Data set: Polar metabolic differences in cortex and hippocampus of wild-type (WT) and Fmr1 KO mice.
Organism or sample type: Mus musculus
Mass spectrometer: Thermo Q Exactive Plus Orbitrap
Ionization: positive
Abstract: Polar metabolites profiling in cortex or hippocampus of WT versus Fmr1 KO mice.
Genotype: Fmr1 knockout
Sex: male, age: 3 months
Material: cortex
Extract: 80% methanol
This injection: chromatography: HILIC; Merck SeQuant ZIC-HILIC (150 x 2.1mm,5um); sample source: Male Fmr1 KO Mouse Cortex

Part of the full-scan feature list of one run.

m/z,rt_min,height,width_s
204.138,1.05,2.5e4,12
106.065,1.05,2.5e4,16
187.144,1.05,2.3e4,7
225.123,1.05,2.2e4,7
183.070,1.05,2.1e4,18
124.112,1.07,2.6e4,13
127.016,1.10,2.6e5,22
167.107,1.10,3.6e4,53
281.247,1.10,2.8e4,39
100.051,1.10,2.6e4,13
168.102,1.10,2.6e4,7
214.216,1.10,2.5e4,18
134.117,1.10,2.2e4,18
143.039,1.10,2.2e4,32
191.085,1.12,2.5e5,7
149.074,1.12,1.5e5,6
174.091,1.12,7.0e4,9
75.056,1.12,3.4e4,75
165.048,1.12,3.1e4,18
277.179,1.12,3.1e4,25
93.070,1.12,3.1e4,9
164.115,1.12,2.4e4,38
295.226,1.12,2.3e4,18
195.138,1.12,2.2e4,29
274.097,1.15,1.3e5,19
222.112,1.15,4.6e4,60
206.154,1.15,4.6e4,47
200.128,1.15,3.2e4,16
291.253,1.15,2.6e4,18
304.175,1.15,2.3e4,18
100.112,1.17,6.3e5,74
105.954,1.17,3.6e5,6
224.914,1.17,3.3e5,4
226.912,1.17,2.6e5,4
73.077,1.17,1.9e5,13
278.038,1.17,1.9e5,7
121.966,1.17,1.4e5,6
276.095,1.17,5.7e4,9
130.164,1.17,5.4e4,18
238.026,1.17,4.7e4,15
170.060,1.17,4.4e4,16
88.113,1.17,3.6e4,19
141.066,1.17,2.7e4,19
186.149,1.17,2.7e4,12
148.087,1.17,2.6e4,12
119.049,1.17,2.5e4,12
177.086,1.17,2.4e4,18
131.165,1.19,3.3e4,29
120.091,1.19,3.0e4,22
137.082,1.19,2.5e4,26
130.165,1.24,6.7e4,18
127.016,1.27,2.7e5,16
369.083,1.27,7.6e4,15
232.040,1.27,5.1e4,18
425.128,1.27,5.1e4,18
250.093,1.27,4.3e4,12
87.100,1.27,4.1e4,22
413.091,1.27,4.1e4,15
212.033,1.27,3.8e4,35
160.097,1.27,3.4e4,48
232.083,1.27,3.3e4,9
105.954,1.29,3.8e5,6
140.107,1.29,3.0e4,37
96.081,1.29,3.0e4,26
208.133,1.29,3.0e4,42
121.029,1.29,2.9e4,10
237.196,1.32,3.8e4,76
235.080,1.32,3.8e4,72
151.075,1.32,3.4e4,38
101.071,1.32,3.1e4,18
88.079,1.32,2.9e4,15
138.102,1.32,2.5e4,13
161.132,1.34,3.0e4,10
215.094,1.36,5.0e4,7
212.091,1.39,1.5e5,13
858.525,1.39,1.2e5,10
214.099,1.39,1.1e5,16
880.511,1.39,8.0e4,7
812.543,1.41,5.5e5,10
577.519,1.41,5.2e5,9
92.949,1.41,3.9e5,10
651.534,1.41,3.2e5,10
859.531,1.41,2.2e5,10
834.528,1.41,2.1e5,10
876.558,1.41,2.0e5,10
885.547,1.41,2.0e5,9
93.060,1.41,1.8e5,9
902.574,1.41,1.6e5,9
884.542,1.41,1.5e5,12
816.575,1.41,1.2e5,9
212.087,1.41,1.1e5,15
890.638,1.41,1.0e5,6
808.511,1.41,9.4e4,9
92.947,1.41,9.3e4,9
784.663,1.41,8.1e4,15
909.545,1.41,7.4e4,10
892.655,1.41,7.2e4,19
625.519,1.44,4.9e5,9
788.543,1.44,4.7e5,10
840.575,1.44,4.6e5,12
762.528,1.44,4.6e5,10
485.290,1.44,3.6e5,12
502.316,1.44,2.2e5,12
726.587,1.44,2.0e5,12
353.196,1.44,1.8e5,14
680.480,1.44,1.7e5,10
628.194,1.44,1.7e5,10
744.597,1.44,1.6e5,10
702.213,1.44,1.5e5,12
551.504,1.44,1.5e5,10
81.618,1.44,1.4e5,4
623.503,1.44,9.1e4,19
603.534,1.44,9.0e4,9
708.511,1.44,8.7e4,10
776.232,1.44,8.4e4,9
530.348,1.44,7.6e4,7
445.120,1.44,7.6e4,15
658.540,1.44,7.0e4,10
149.045,1.44,6.9e4,10
463.130,1.44,6.4e4,9
810.528,1.44,5.9e4,7
326.342,1.44,5.7e4,12
662.571,1.46,4.9e5,16
371.101,1.46,3.4e5,9
223.064,1.46,2.2e5,10
800.660,1.46,1.8e5,19
774.542,1.46,1.6e5,12
341.305,1.46,1.4e5,30
554.176,1.46,1.4e5,9
297.082,1.46,1.3e5,12
740.520,1.46,1.2e5,12
355.069,1.46,1.2e5,15
605.550,1.46,1.0e5,12
744.553,1.46,1.0e5,16
634.540,1.46,9.0e4,12
281.051,1.46,8.2e4,10
850.250,1.46,7.0e4,13
340.357,1.46,6.8e4,13
818.589,1.46,6.1e4,13
802.670,1.46,5.0e4,12
826.676,1.46,5.0e4,9
760.513,1.46,4.0e4,6
88.061,1.46,4.0e4,7
776.558,1.49,5.2e5,14
808.586,1.49,4.0e5,10
758.569,1.49,3.9e5,12
834.600,1.49,3.2e5,10
810.680,1.49,2.5e5,17
338.341,1.49,2.4e5,20
724.527,1.49,2.3e5,14
312.326,1.49,2.1e5,14
298.310,1.49,2.0e5,25
832.584,1.49,1.5e5,10
339.289,1.49,1.5e5,27
692.919,1.49,1.0e5,7
759.636,1.49,7.6e4,32
86.952,1.49,6.8e4,7
368.389,1.49,6.7e4,6
372.293,1.49,6.6e4,19
924.269,1.49,5.2e4,6
85.394,1.49,4.4e4,6
285.298,1.49,4.0e4,12
729.588,1.51,6.2e5,10
184.073,1.51,5.4e5,32
505.411,1.51,4.7e5,9
449.348,1.51,4.7e5,10
773.944,1.51,4.5e5,10
786.600,1.51,4.4e5,13
703.574,1.51,3.7e5,13
699.245,1.51,3.3e5,7
752.558,1.51,3.2e5,16
84.509,1.51,3.0e5,12
81.618,1.51,2.6e5,12
421.317,1.51,2.5e5,9
81.289,1.51,1.5e5,22
702.542,1.51,1.4e5,16
84.620,1.51,1.2e5,14
746.605,1.51,1.0e5,12
81.730,1.51,1.0e5,13
84.508,1.51,8.6e4,16
300.253,1.51,6.5e4,12
81.401,1.51,6.4e4,13
610.184,1.51,6.0e4,16
720.552,1.51,5.9e4,16
222.116,1.51,4.8e4,17
718.538,1.53,1.2e5,14
796.584,1.53,1.2e5,14
940.497,1.53,1.1e5,9
746.568,1.53,1.1e5,25
780.588,1.53,9.2e4,14
764.939,1.53,8.2e4,13
801.664,1.53,7.9e4,17
125.000,1.53,7.7e4,19
719.433,1.56,1.0e5,27
814.668,1.58,2.0e5,20
73.025,1.58,1.7e5,16
73.137,1.58,1.6e5,6
828.691,1.58,1.1e5,22
126.055,1.58,1.1e5,38
197.081,1.58,9.1e4,22
